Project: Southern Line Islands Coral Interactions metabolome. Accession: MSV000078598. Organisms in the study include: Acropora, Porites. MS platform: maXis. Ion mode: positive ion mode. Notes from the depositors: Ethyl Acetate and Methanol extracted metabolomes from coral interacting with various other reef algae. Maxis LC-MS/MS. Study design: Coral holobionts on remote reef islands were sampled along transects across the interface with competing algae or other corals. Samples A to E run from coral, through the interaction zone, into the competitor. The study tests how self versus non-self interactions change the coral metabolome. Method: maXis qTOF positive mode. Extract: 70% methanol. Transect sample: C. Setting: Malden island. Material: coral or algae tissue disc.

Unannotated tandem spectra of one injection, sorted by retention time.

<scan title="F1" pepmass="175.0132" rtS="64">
<peaks>
  <p x="138.986" int="100.0"/>
  <p x="156.997" int="99.1"/>
  <p x="175.012" int="78.4"/>
  <p x="97.017" int="48.7"/>
  <p x="120.967" int="44.1"/>
  <p x="122.977" int="42.3"/>
  <p x="134.974" int="42.3"/>
  <p x="152.991" int="42.3"/>
  <p x="159.005" int="42.3"/>
  <p x="116.960" int="36.9"/>
  <p x="117.003" int="36.9"/>
  <p x="125.977" int="36.9"/>
  <p x="120.983" int="35.1"/>
  <p x="140.997" int="33.3"/>
  <p x="169.008" int="33.3"/>
  <p x="147.006" int="30.6"/>
</peaks>
</scan>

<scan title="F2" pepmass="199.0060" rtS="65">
<peaks>
  <p x="138.987" int="100.0"/>
  <p x="122.978" int="82.6"/>
  <p x="175.023" int="49.5"/>
  <p x="179.939" int="44.9"/>
  <p x="158.995" int="43.1"/>
  <p x="122.058" int="41.3"/>
  <p x="141.000" int="39.5"/>
  <p x="121.858" int="38.5"/>
  <p x="96.958" int="35.8"/>
  <p x="115.118" int="35.8"/>
  <p x="150.988" int="35.8"/>
  <p x="129.054" int="33.9"/>
  <p x="157.001" int="33.0"/>
  <p x="102.992" int="32.1"/>
  <p x="116.960" int="32.1"/>
  <p x="104.981" int="30.3"/>
  <p x="148.014" int="28.4"/>
  <p x="117.007" int="27.5"/>
</peaks>
</scan>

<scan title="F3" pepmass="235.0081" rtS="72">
<peaks>
  <p x="235.007" int="100.0"/>
  <p x="154.965" int="48.3"/>
  <p x="198.979" int="44.3"/>
  <p x="175.950" int="28.4"/>
  <p x="103.075" int="27.8"/>
  <p x="104.981" int="27.8"/>
  <p x="177.016" int="27.3"/>
  <p x="199.976" int="27.3"/>
  <p x="168.946" int="26.7"/>
  <p x="191.983" int="26.7"/>
  <p x="132.984" int="26.1"/>
  <p x="145.020" int="26.1"/>
  <p x="141.011" int="25.6"/>
  <p x="159.022" int="25.0"/>
  <p x="210.978" int="25.0"/>
  <p x="171.001" int="24.4"/>
  <p x="216.991" int="24.4"/>
  <p x="157.010" int="23.9"/>
</peaks>
</scan>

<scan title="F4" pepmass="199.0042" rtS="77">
<peaks>
  <p x="138.982" int="100.0"/>
  <p x="157.000" int="77.7"/>
  <p x="175.016" int="59.8"/>
  <p x="129.099" int="45.5"/>
  <p x="114.986" int="44.7"/>
  <p x="116.959" int="40.2"/>
  <p x="134.971" int="40.2"/>
  <p x="96.962" int="39.3"/>
  <p x="156.982" int="37.5"/>
  <p x="177.006" int="35.7"/>
  <p x="189.011" int="33.0"/>
  <p x="135.968" int="30.3"/>
  <p x="177.024" int="30.3"/>
  <p x="121.979" int="29.5"/>
  <p x="140.980" int="29.5"/>
  <p x="157.992" int="12.5"/>
  <p x="157.052" int="11.6"/>
  <p x="137.827" int="8.9"/>
</peaks>
</scan>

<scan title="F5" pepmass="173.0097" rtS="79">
<peaks>
  <p x="138.986" int="100.0"/>
  <p x="116.953" int="31.6"/>
  <p x="157.001" int="28.4"/>
  <p x="99.001" int="25.7"/>
  <p x="139.997" int="20.2"/>
  <p x="117.003" int="18.3"/>
  <p x="157.999" int="18.3"/>
  <p x="92.923" int="17.4"/>
  <p x="120.980" int="16.1"/>
  <p x="138.971" int="15.6"/>
  <p x="134.972" int="15.1"/>
  <p x="95.076" int="13.3"/>
  <p x="157.097" int="9.6"/>
  <p x="169.824" int="4.6"/>
</peaks>
</scan>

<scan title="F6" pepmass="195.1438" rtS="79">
<peaks>
  <p x="138.981" int="100.0"/>
  <p x="110.035" int="43.3"/>
  <p x="157.003" int="42.5"/>
  <p x="102.972" int="35.8"/>
  <p x="116.958" int="33.6"/>
  <p x="169.096" int="31.3"/>
  <p x="151.003" int="30.6"/>
  <p x="109.054" int="27.6"/>
  <p x="122.979" int="26.9"/>
  <p x="147.004" int="26.9"/>
  <p x="174.920" int="26.1"/>
  <p x="177.947" int="24.6"/>
  <p x="175.017" int="23.9"/>
  <p x="171.051" int="23.1"/>
  <p x="120.983" int="22.4"/>
  <p x="192.919" int="22.4"/>
  <p x="100.985" int="20.2"/>
  <p x="151.990" int="15.7"/>
</peaks>
</scan>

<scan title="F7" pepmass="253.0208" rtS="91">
<peaks>
  <p x="235.004" int="100.0"/>
  <p x="216.994" int="63.2"/>
  <p x="214.935" int="31.0"/>
  <p x="102.970" int="28.7"/>
  <p x="249.008" int="28.7"/>
  <p x="165.935" int="28.1"/>
  <p x="227.152" int="27.6"/>
  <p x="200.014" int="25.9"/>
  <p x="199.984" int="24.7"/>
  <p x="140.947" int="24.1"/>
  <p x="139.040" int="23.6"/>
  <p x="200.969" int="23.6"/>
  <p x="122.058" int="23.0"/>
  <p x="172.983" int="21.3"/>
  <p x="193.966" int="21.3"/>
  <p x="236.006" int="21.3"/>
  <p x="218.980" int="20.7"/>
  <p x="113.968" int="20.1"/>
</peaks>
</scan>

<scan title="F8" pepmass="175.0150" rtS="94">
<peaks>
  <p x="175.013" int="100.0"/>
  <p x="157.011" int="81.4"/>
  <p x="122.976" int="67.2"/>
  <p x="144.017" int="58.4"/>
  <p x="138.982" int="53.1"/>
  <p x="129.992" int="50.4"/>
  <p x="156.994" int="46.0"/>
  <p x="140.989" int="40.7"/>
  <p x="120.984" int="38.9"/>
  <p x="141.975" int="38.1"/>
  <p x="88.046" int="37.2"/>
  <p x="116.968" int="37.2"/>
  <p x="134.970" int="35.4"/>
  <p x="135.975" int="35.4"/>
  <p x="159.005" int="31.0"/>
  <p x="108.948" int="25.7"/>
</peaks>
</scan>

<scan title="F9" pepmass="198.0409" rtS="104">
<peaks>
  <p x="156.998" int="100.0"/>
  <p x="138.985" int="72.7"/>
  <p x="120.979" int="45.9"/>
  <p x="176.014" int="32.0"/>
  <p x="120.992" int="29.7"/>
  <p x="139.992" int="27.9"/>
  <p x="127.847" int="25.0"/>
  <p x="154.115" int="25.0"/>
  <p x="177.011" int="24.4"/>
  <p x="129.058" int="22.7"/>
  <p x="134.974" int="22.7"/>
  <p x="175.011" int="21.5"/>
  <p x="122.979" int="20.9"/>
  <p x="140.992" int="19.8"/>
  <p x="166.993" int="17.4"/>
  <p x="117.963" int="16.3"/>
  <p x="116.960" int="4.1"/>
</peaks>
</scan>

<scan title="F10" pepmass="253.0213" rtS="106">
<peaks>
  <p x="198.974" int="100.0"/>
  <p x="216.992" int="84.2"/>
  <p x="222.969" int="60.4"/>
  <p x="208.975" int="53.5"/>
  <p x="183.977" int="50.5"/>
  <p x="150.998" int="47.5"/>
  <p x="201.003" int="44.6"/>
  <p x="158.967" int="43.6"/>
  <p x="123.074" int="41.6"/>
  <p x="180.957" int="41.6"/>
  <p x="137.976" int="39.6"/>
  <p x="217.983" int="39.6"/>
  <p x="236.015" int="39.6"/>
  <p x="237.005" int="39.6"/>
  <p x="117.102" int="38.6"/>
  <p x="199.974" int="37.6"/>
  <p x="149.089" int="36.6"/>
  <p x="235.014" int="36.6"/>
</peaks>
</scan>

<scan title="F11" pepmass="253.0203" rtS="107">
<peaks>
  <p x="198.976" int="100.0"/>
  <p x="235.000" int="93.8"/>
  <p x="253.020" int="51.6"/>
  <p x="216.989" int="42.7"/>
  <p x="236.010" int="40.1"/>
  <p x="183.955" int="36.5"/>
  <p x="180.995" int="31.2"/>
  <p x="205.099" int="29.7"/>
  <p x="191.978" int="27.6"/>
  <p x="156.953" int="27.1"/>
  <p x="200.975" int="25.5"/>
  <p x="205.958" int="25.5"/>
  <p x="165.945" int="25.0"/>
  <p x="207.002" int="25.0"/>
  <p x="221.977" int="25.0"/>
  <p x="175.107" int="22.4"/>
  <p x="217.992" int="22.4"/>
  <p x="218.980" int="21.4"/>
</peaks>
</scan>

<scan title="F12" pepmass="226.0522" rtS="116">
<peaks>
  <p x="138.997" int="100.0"/>
  <p x="157.010" int="67.2"/>
  <p x="122.996" int="45.7"/>
  <p x="175.028" int="41.4"/>
  <p x="114.986" int="40.5"/>
  <p x="118.010" int="37.1"/>
  <p x="137.993" int="37.1"/>
  <p x="126.994" int="36.2"/>
  <p x="134.972" int="36.2"/>
  <p x="177.952" int="33.6"/>
  <p x="101.976" int="32.8"/>
  <p x="152.988" int="32.8"/>
  <p x="160.975" int="32.8"/>
  <p x="100.974" int="30.2"/>
  <p x="169.931" int="30.2"/>
  <p x="185.015" int="30.2"/>
  <p x="196.980" int="30.2"/>
  <p x="104.981" int="29.3"/>
</peaks>
</scan>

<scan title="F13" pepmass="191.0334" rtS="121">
<peaks>
  <p x="175.015" int="100.0"/>
  <p x="150.952" int="66.0"/>
  <p x="132.003" int="55.7"/>
  <p x="101.996" int="47.4"/>
  <p x="106.989" int="47.4"/>
  <p x="166.061" int="44.3"/>
  <p x="134.085" int="42.3"/>
  <p x="132.993" int="41.2"/>
  <p x="140.997" int="40.2"/>
  <p x="156.995" int="40.2"/>
  <p x="146.011" int="38.1"/>
  <p x="119.980" int="35.1"/>
  <p x="166.955" int="29.9"/>
  <p x="110.037" int="25.8"/>
  <p x="105.022" int="11.3"/>
</peaks>
</scan>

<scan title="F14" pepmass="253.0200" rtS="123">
<peaks>
  <p x="198.978" int="100.0"/>
  <p x="235.006" int="77.7"/>
  <p x="164.855" int="44.6"/>
  <p x="195.968" int="40.8"/>
  <p x="217.990" int="38.5"/>
  <p x="138.995" int="33.8"/>
  <p x="237.010" int="33.8"/>
  <p x="122.093" int="33.1"/>
  <p x="209.129" int="30.8"/>
  <p x="175.031" int="30.0"/>
  <p x="216.995" int="30.0"/>
  <p x="165.941" int="28.5"/>
  <p x="64.008" int="27.7"/>
  <p x="112.999" int="27.7"/>
  <p x="199.980" int="27.7"/>
  <p x="241.007" int="27.7"/>
  <p x="165.961" int="26.9"/>
  <p x="238.978" int="26.9"/>
</peaks>
</scan>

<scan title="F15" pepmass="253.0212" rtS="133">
<peaks>
  <p x="198.978" int="100.0"/>
  <p x="216.990" int="93.9"/>
  <p x="235.003" int="87.9"/>
  <p x="96.102" int="50.9"/>
  <p x="205.986" int="48.3"/>
  <p x="218.986" int="46.6"/>
  <p x="180.965" int="44.8"/>
  <p x="216.938" int="44.0"/>
  <p x="236.875" int="44.0"/>
  <p x="167.003" int="41.4"/>
  <p x="200.967" int="41.4"/>
  <p x="149.946" int="40.5"/>
  <p x="103.075" int="39.6"/>
  <p x="138.009" int="39.6"/>
  <p x="157.005" int="39.6"/>
  <p x="145.925" int="38.8"/>
  <p x="239.243" int="37.1"/>
  <p x="127.991" int="34.5"/>
</peaks>
</scan>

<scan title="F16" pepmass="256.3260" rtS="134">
<peaks>
  <p x="218.996" int="100.0"/>
  <p x="198.961" int="78.6"/>
  <p x="200.955" int="59.8"/>
  <p x="200.974" int="48.2"/>
  <p x="178.962" int="46.4"/>
  <p x="200.995" int="43.8"/>
  <p x="113.085" int="41.1"/>
  <p x="139.000" int="36.6"/>
  <p x="217.989" int="36.6"/>
  <p x="227.008" int="36.6"/>
  <p x="84.987" int="34.8"/>
  <p x="137.126" int="34.8"/>
  <p x="237.007" int="34.8"/>
  <p x="165.940" int="33.0"/>
  <p x="254.027" int="32.2"/>
  <p x="181.968" int="31.2"/>
  <p x="128.074" int="30.3"/>
  <p x="185.167" int="29.5"/>
</peaks>
</scan>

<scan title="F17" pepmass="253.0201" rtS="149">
<peaks>
  <p x="198.970" int="100.0"/>
  <p x="235.005" int="64.6"/>
  <p x="216.982" int="49.3"/>
  <p x="217.013" int="38.0"/>
  <p x="134.972" int="32.0"/>
  <p x="253.020" int="32.0"/>
  <p x="174.952" int="31.3"/>
  <p x="214.964" int="31.3"/>
  <p x="237.001" int="30.7"/>
  <p x="91.073" int="30.0"/>
  <p x="113.963" int="30.0"/>
  <p x="218.001" int="29.3"/>
  <p x="199.977" int="28.7"/>
  <p x="105.097" int="26.7"/>
  <p x="210.984" int="26.7"/>
  <p x="218.990" int="25.3"/>
  <p x="237.909" int="24.7"/>
  <p x="102.958" int="24.0"/>
</peaks>
</scan>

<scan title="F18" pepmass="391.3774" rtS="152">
<peaks>
  <p x="149.059" int="100.0"/>
  <p x="330.989" int="51.4"/>
  <p x="107.109" int="48.6"/>
  <p x="316.946" int="44.8"/>
  <p x="203.074" int="42.1"/>
  <p x="274.980" int="41.1"/>
  <p x="341.946" int="40.2"/>
  <p x="251.246" int="38.3"/>
  <p x="204.148" int="37.4"/>
  <p x="347.901" int="37.4"/>
  <p x="271.220" int="36.5"/>
  <p x="367.997" int="34.6"/>
  <p x="303.218" int="32.7"/>
  <p x="252.070" int="31.8"/>
  <p x="254.919" int="29.9"/>
  <p x="364.994" int="29.9"/>
  <p x="354.987" int="22.4"/>
  <p x="284.931" int="21.5"/>
</peaks>
</scan>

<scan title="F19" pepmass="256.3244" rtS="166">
<peaks>
  <p x="199.961" int="100.0"/>
  <p x="194.949" int="90.9"/>
  <p x="218.991" int="73.7"/>
  <p x="178.011" int="64.6"/>
  <p x="185.969" int="60.6"/>
  <p x="158.074" int="59.6"/>
  <p x="182.974" int="55.6"/>
  <p x="165.067" int="52.5"/>
  <p x="212.972" int="51.5"/>
  <p x="254.005" int="50.5"/>
  <p x="134.970" int="49.5"/>
  <p x="237.006" int="49.5"/>
  <p x="151.059" int="46.5"/>
  <p x="113.085" int="43.4"/>
  <p x="202.995" int="43.4"/>
  <p x="198.974" int="42.4"/>
  <p x="234.990" int="42.4"/>
  <p x="162.051" int="41.4"/>
</peaks>
</scan>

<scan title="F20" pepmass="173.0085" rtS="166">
<peaks>
  <p x="138.982" int="100.0"/>
  <p x="157.002" int="57.0"/>
  <p x="116.959" int="44.2"/>
  <p x="107.020" int="26.2"/>
  <p x="137.003" int="25.6"/>
  <p x="153.119" int="25.0"/>
  <p x="131.012" int="23.3"/>
  <p x="120.986" int="22.1"/>
  <p x="134.974" int="22.1"/>
  <p x="135.968" int="22.1"/>
  <p x="160.948" int="22.1"/>
  <p x="139.982" int="21.5"/>
  <p x="117.005" int="18.6"/>
  <p x="96.964" int="8.7"/>
</peaks>
</scan>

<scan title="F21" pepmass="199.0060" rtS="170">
<peaks>
  <p x="140.991" int="100.0"/>
  <p x="175.013" int="87.8"/>
  <p x="138.984" int="86.7"/>
  <p x="159.012" int="76.7"/>
  <p x="157.998" int="62.2"/>
  <p x="132.008" int="52.2"/>
  <p x="124.973" int="47.8"/>
  <p x="116.958" int="46.7"/>
  <p x="157.000" int="44.4"/>
  <p x="113.991" int="43.3"/>
  <p x="122.972" int="42.2"/>
  <p x="176.004" int="41.1"/>
  <p x="177.024" int="37.8"/>
  <p x="120.983" int="35.5"/>
  <p x="135.051" int="18.9"/>
</peaks>
</scan>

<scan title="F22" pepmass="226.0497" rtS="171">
<peaks>
  <p x="175.025" int="100.0"/>
  <p x="104.985" int="91.6"/>
  <p x="99.990" int="60.0"/>
  <p x="156.026" int="60.0"/>
  <p x="151.113" int="57.9"/>
  <p x="101.974" int="55.8"/>
  <p x="154.996" int="55.8"/>
  <p x="130.984" int="50.5"/>
  <p x="146.960" int="50.5"/>
  <p x="142.973" int="48.4"/>
  <p x="157.012" int="45.3"/>
  <p x="203.037" int="44.2"/>
  <p x="155.954" int="43.2"/>
  <p x="174.930" int="43.2"/>
  <p x="136.117" int="42.1"/>
  <p x="132.931" int="41.1"/>
  <p x="98.984" int="38.9"/>
  <p x="116.960" int="38.9"/>
</peaks>
</scan>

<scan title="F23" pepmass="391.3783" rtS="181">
<peaks>
  <p x="149.057" int="100.0"/>
  <p x="216.973" int="36.9"/>
  <p x="305.005" int="31.9"/>
  <p x="350.900" int="29.4"/>
  <p x="252.937" int="26.9"/>
  <p x="131.026" int="26.2"/>
  <p x="349.938" int="25.6"/>
  <p x="233.992" int="24.4"/>
  <p x="371.887" int="24.4"/>
  <p x="220.923" int="23.1"/>
  <p x="331.300" int="23.1"/>
  <p x="336.914" int="23.1"/>
  <p x="283.177" int="21.9"/>
  <p x="240.100" int="21.3"/>
  <p x="269.045" int="21.3"/>
  <p x="130.098" int="20.6"/>
  <p x="333.249" int="20.6"/>
  <p x="320.952" int="18.8"/>
</peaks>
</scan>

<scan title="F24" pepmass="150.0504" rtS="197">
<peaks>
  <p x="116.961" int="100.0"/>
  <p x="98.768" int="75.0"/>
  <p x="101.062" int="61.4"/>
  <p x="101.040" int="54.5"/>
</peaks>
</scan>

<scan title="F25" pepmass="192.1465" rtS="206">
<peaks>
  <p x="134.090" int="100.0"/>
  <p x="150.126" int="95.9"/>
  <p x="108.105" int="58.2"/>
  <p x="119.044" int="58.2"/>
  <p x="192.149" int="56.1"/>
  <p x="105.972" int="45.9"/>
  <p x="174.134" int="43.9"/>
  <p x="101.016" int="41.8"/>
  <p x="106.087" int="40.8"/>
  <p x="96.960" int="39.8"/>
  <p x="154.962" int="37.7"/>
  <p x="181.115" int="19.4"/>
  <p x="121.994" int="17.3"/>
  <p x="135.095" int="11.2"/>
</peaks>
</scan>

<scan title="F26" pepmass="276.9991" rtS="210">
<peaks>
  <p x="235.009" int="100.0"/>
  <p x="212.984" int="65.1"/>
  <p x="253.022" int="61.5"/>
  <p x="134.976" int="43.1"/>
  <p x="190.959" int="42.2"/>
  <p x="222.022" int="42.2"/>
  <p x="51.960" int="41.3"/>
  <p x="198.988" int="41.3"/>
  <p x="228.989" int="41.3"/>
  <p x="230.986" int="39.5"/>
  <p x="183.950" int="38.5"/>
  <p x="206.001" int="38.5"/>
  <p x="219.145" int="37.6"/>
  <p x="241.057" int="37.6"/>
  <p x="269.970" int="37.6"/>
  <p x="198.968" int="36.7"/>
  <p x="242.967" int="36.7"/>
  <p x="152.981" int="35.8"/>
</peaks>
</scan>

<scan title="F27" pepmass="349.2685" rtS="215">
<peaks>
  <p x="349.264" int="100.0"/>
  <p x="297.962" int="21.1"/>
  <p x="276.974" int="19.5"/>
  <p x="221.100" int="18.7"/>
  <p x="254.983" int="18.3"/>
  <p x="144.003" int="16.3"/>
  <p x="185.958" int="15.9"/>
  <p x="125.105" int="14.6"/>
  <p x="283.053" int="13.4"/>
  <p x="255.196" int="12.6"/>
  <p x="215.972" int="11.4"/>
  <p x="310.074" int="8.1"/>
  <p x="255.256" int="7.7"/>
  <p x="224.112" int="6.9"/>
  <p x="215.905" int="4.9"/>
  <p x="298.055" int="3.3"/>
</peaks>
</scan>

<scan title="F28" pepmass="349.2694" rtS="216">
<peaks>
  <p x="349.266" int="100.0"/>
  <p x="113.020" int="24.7"/>
  <p x="272.971" int="21.8"/>
  <p x="290.970" int="20.0"/>
  <p x="219.101" int="19.3"/>
  <p x="119.114" int="18.2"/>
  <p x="171.079" int="17.1"/>
  <p x="285.916" int="17.1"/>
  <p x="267.972" int="16.0"/>
  <p x="342.306" int="15.3"/>
  <p x="211.158" int="14.9"/>
  <p x="311.256" int="14.9"/>
  <p x="129.060" int="14.6"/>
  <p x="199.097" int="14.2"/>
  <p x="205.045" int="14.2"/>
  <p x="263.979" int="13.8"/>
  <p x="273.965" int="13.8"/>
  <p x="142.051" int="13.5"/>
</peaks>
</scan>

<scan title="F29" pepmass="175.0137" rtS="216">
<peaks>
  <p x="175.015" int="100.0"/>
  <p x="106.989" int="56.7"/>
  <p x="116.959" int="52.2"/>
  <p x="125.002" int="47.8"/>
  <p x="130.919" int="47.8"/>
  <p x="156.997" int="47.8"/>
  <p x="131.967" int="45.6"/>
  <p x="138.984" int="41.1"/>
  <p x="120.970" int="33.3"/>
  <p x="139.985" int="31.1"/>
</peaks>
</scan>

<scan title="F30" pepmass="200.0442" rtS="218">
<peaks>
  <p x="139.000" int="100.0"/>
  <p x="157.005" int="63.8"/>
  <p x="122.979" int="44.3"/>
  <p x="138.988" int="42.9"/>
  <p x="193.044" int="37.6"/>
  <p x="138.997" int="35.6"/>
  <p x="140.993" int="34.2"/>
  <p x="117.007" int="33.5"/>
  <p x="115.982" int="32.9"/>
  <p x="120.981" int="32.2"/>
  <p x="116.953" int="31.5"/>
  <p x="139.986" int="30.9"/>
  <p x="129.099" int="28.2"/>
  <p x="160.010" int="27.5"/>
  <p x="167.019" int="27.5"/>
  <p x="101.972" int="25.5"/>
  <p x="113.991" int="25.5"/>
  <p x="115.082" int="24.8"/>
</peaks>
</scan>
